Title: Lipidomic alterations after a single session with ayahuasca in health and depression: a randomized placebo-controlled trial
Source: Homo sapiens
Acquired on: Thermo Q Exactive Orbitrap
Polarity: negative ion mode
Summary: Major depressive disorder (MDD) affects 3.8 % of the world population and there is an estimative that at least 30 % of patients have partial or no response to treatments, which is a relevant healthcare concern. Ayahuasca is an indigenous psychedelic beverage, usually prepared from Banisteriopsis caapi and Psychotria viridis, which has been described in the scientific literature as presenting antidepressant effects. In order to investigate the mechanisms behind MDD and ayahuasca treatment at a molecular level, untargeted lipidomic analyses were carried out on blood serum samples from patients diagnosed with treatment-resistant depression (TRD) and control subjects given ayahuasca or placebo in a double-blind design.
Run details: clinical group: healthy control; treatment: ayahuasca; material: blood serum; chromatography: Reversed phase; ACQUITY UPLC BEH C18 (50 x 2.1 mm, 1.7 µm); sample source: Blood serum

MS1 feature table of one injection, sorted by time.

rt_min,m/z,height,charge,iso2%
10.62,113.0609,3.0e5,-,-
10.63,545.4577,4.5e5,-,-
10.63,795.5512,3.3e5,-,-
10.63,792.5759,3.3e5,-,-
10.63,209.0044,3.3e5,-,-
10.63,290.8836,2.9e5,-,-
10.63,257.1397,2.9e5,-,-
10.63,713.3018,2.9e5,-,-
10.63,657.3165,2.9e5,-,-
10.63,977.5844,2.7e5,-,-
10.63,391.3160,2.5e5,-,-
10.63,140.9724,2.4e5,-,-
10.63,371.1710,2.4e5,-,-
10.63,187.0976,2.4e5,-,-
10.63,151.0399,2.4e5,-,-
10.63,198.9757,2.3e5,-,-
10.63,202.9969,2.2e5,-,-
10.63,255.1241,2.1e5,-,-
10.63,715.3952,2.0e5,-,-
10.64,520.2423,5.1e5,-,-
10.64,418.9133,5.1e5,-,-
10.64,141.0227,5.1e5,-,-
10.64,804.5766,5.1e5,1,-
10.64,643.5552,4.2e5,-,-
10.64,510.9187,3.2e5,-,-
10.64,484.3130,3.2e5,-,-
10.64,428.9153,3.2e5,-,-
10.64,350.8502,3.1e5,-,-
10.64,334.9932,3.1e5,-,-
10.64,726.2855,2.4e5,-,-
10.64,319.0339,2.3e5,-,-
10.64,341.1964,2.3e5,-,-
10.64,125.0432,2.0e5,-,-
10.65,839.3261,3.7e5,-,-
10.65,608.4536,3.1e5,-,-
10.65,442.9801,3.1e5,-,-
10.65,252.9789,2.9e5,-,-
10.65,709.3458,2.7e5,-,-
10.67,141.0215,3.5e5,-,-
10.68,724.2878,4.3e5,-,-
10.68,711.3046,4.2e5,-,-
10.68,396.9832,3.7e5,-,-
10.68,630.3420,3.5e5,-,-
10.68,306.0267,3.2e5,-,-
10.68,612.3674,3.1e5,-,-
10.68,651.2470,2.6e5,-,-
10.69,141.0111,4.3e5,-,-
10.69,708.4977,4.3e5,-,-
10.69,750.3047,3.8e5,-,-
10.69,769.3671,2.9e5,-,-
10.69,301.0779,2.8e5,-,-
10.69,301.0111,2.7e5,-,-
10.69,350.9479,2.4e5,-,-
10.69,227.1654,2.3e5,-,-
10.69,201.0769,2.2e5,-,-
10.70,318.9955,5.6e5,-,-
10.70,509.3605,4.2e5,-,-
10.70,275.0263,3.0e5,-,-
10.70,332.8839,2.4e5,-,-
10.71,625.5056,5.1e5,-,-
10.71,228.0457,3.2e5,-,-
10.71,276.9588,2.7e5,-,-
10.71,761.7030,2.4e5,-,-
10.73,217.0137,5.2e5,-,-
10.73,568.3532,4.4e5,-,-
10.73,297.0081,3.3e5,-,-
10.73,239.0957,2.8e5,-,-
10.73,492.9625,2.4e5,-,-
10.74,256.9461,4.3e5,-,-
10.74,976.5817,3.7e5,-,-
10.74,173.0455,3.7e5,-,-
10.74,478.9341,3.6e5,-,-
10.74,676.2927,2.8e5,-,-
10.74,268.9017,2.0e5,-,-
10.75,551.3631,5.4e5,-,-
10.75,705.6763,4.2e5,-,-
10.75,574.9656,4.2e5,-,-
10.75,125.0431,2.5e5,-,-
10.75,141.0615,2.3e5,-,-
10.75,500.9166,2.3e5,-,-
10.75,437.0258,2.2e5,-,-
10.76,302.9992,3.4e5,-,-
10.76,813.3370,3.0e5,-,-
10.76,343.1763,2.3e5,-,-
10.76,347.1715,2.1e5,-,-
10.76,541.3479,1.9e5,-,-
10.77,686.5689,5.4e5,-,-
10.77,688.3116,4.7e5,-,-
10.77,875.3019,4.0e5,1,-
10.77,670.5748,3.8e5,-,-
10.77,389.0768,3.2e5,-,-
10.77,445.2579,3.1e5,-,-
10.77,216.9890,2.8e5,-,-
10.77,537.3896,2.8e5,-,-
10.77,561.3270,2.7e5,-,-
10.77,257.0521,2.6e5,-,-
10.77,715.3948,2.6e5,-,-
10.77,167.9318,2.5e5,-,-
10.77,647.6349,2.4e5,-,-
10.77,876.5508,2.0e5,-,-
10.79,375.9958,5.2e5,-,-
10.79,457.9993,2.9e5,-,-
10.79,360.0175,2.6e5,-,-
10.79,303.1452,2.0e5,-,-
10.80,141.0113,4.4e5,-,-
10.80,355.0109,4.4e5,-,-
10.80,874.3044,3.6e5,-,-
10.80,168.0199,1.9e5,-,-
10.81,516.9355,4.2e5,-,-
10.81,483.0016,2.7e5,-,-
10.81,487.2906,2.4e5,-,-
10.81,303.1818,2.0e5,-,-
10.82,418.9678,3.6e5,-,-
10.82,464.0160,3.3e5,-,-
10.83,217.0139,5.4e5,-,-
10.83,196.9943,3.8e5,-,-
10.83,459.2602,2.7e5,-,-
10.83,440.9496,2.4e5,-,-
10.83,868.6879,2.4e5,-,-
10.83,216.9184,2.3e5,-,-
10.83,820.5106,2.0e5,-,-
10.83,203.0299,1.9e5,-,-
10.83,213.0156,1.8e5,-,-
10.85,358.9463,5.0e5,-,-
10.85,605.4632,3.6e5,-,-
10.85,507.4782,3.1e5,-,-
10.86,183.0330,3.0e5,-,-
10.86,216.0045,2.6e5,-,-
10.86,209.0045,2.5e5,-,-
10.86,150.0019,2.2e5,-,-
10.86,472.9171,2.1e5,-,-
10.87,409.4052,5.7e5,-,-
10.87,623.5745,4.8e5,-,-
10.87,226.1451,2.6e5,-,-
10.87,389.2183,2.2e5,-,-
10.87,428.9152,2.0e5,-,-
10.87,381.2626,1.9e5,-,-
10.88,656.5118,5.2e5,-,-
10.88,328.8849,2.2e5,-,-
10.89,535.3855,2.4e5,-,-
10.89,689.5578,2.3e5,-,-
10.89,416.9420,2.2e5,-,-
10.90,242.2208,3.3e5,-,-
10.90,213.1136,2.4e5,-,-
10.90,194.9888,2.2e5,-,-
10.90,461.2397,2.1e5,-,-
10.92,356.9751,4.6e5,-,-
10.92,704.6207,3.3e5,-,-
10.92,125.0432,2.3e5,-,-
10.92,359.2078,2.0e5,-,-
10.92,438.9798,1.8e5,-,-
10.93,764.5242,4.7e5,-,-
10.93,759.4038,3.3e5,-,-
10.93,378.9854,2.2e5,-,-
10.95,621.0022,2.5e5,-,-
10.96,313.1295,2.1e5,-,-
10.96,129.0194,2.0e5,-,-
10.96,303.1815,1.9e5,-,-
10.96,408.8705,1.7e5,-,-
10.98,415.1979,2.0e5,-,-
10.99,545.0155,5.7e5,-,-
10.99,437.4367,4.2e5,-,-
10.99,494.8995,2.6e5,-,-
10.99,213.0257,2.4e5,-,-
10.99,837.5591,2.2e5,-,-
10.99,440.9495,2.1e5,-,-
10.99,631.5071,2.1e5,-,-
10.99,327.1907,1.7e5,-,-
11.00,199.0456,4.9e5,-,-
11.00,949.8555,4.1e5,1,-
11.00,416.9761,3.2e5,-,-
11.00,305.1607,3.0e5,-,-
11.01,709.6104,3.9e5,-,-
11.01,549.3653,2.8e5,-,-
11.01,202.9970,2.3e5,-,-
11.01,399.2390,2.0e5,-,-
11.01,429.2130,1.7e5,-,-
11.02,680.6206,4.8e5,-,-
11.02,654.5795,4.7e5,-,-
11.02,627.5601,4.2e5,-,-
11.02,300.0810,2.8e5,-,-
11.02,389.2186,2.4e5,-,-
11.02,925.8105,2.3e5,-,-
11.02,510.9184,2.0e5,-,-
11.02,313.2388,2.0e5,-,-
11.04,361.1870,3.4e5,-,-
11.04,287.0447,2.9e5,-,-
11.04,419.2286,2.5e5,-,-
11.05,284.0305,3.7e5,-,-
11.05,301.0780,2.0e5,-,-
11.06,536.5493,2.9e5,-,-
11.06,473.2795,2.6e5,-,-
11.06,269.1762,1.9e5,-,-
11.07,694.6362,3.3e5,-,-
11.07,416.9759,2.7e5,-,-
11.07,509.3529,2.7e5,-,-
11.07,789.7700,2.7e5,-,-
11.07,772.5290,2.3e5,-,-
11.07,224.0236,2.1e5,-,-
11.08,351.2210,4.4e5,-,-
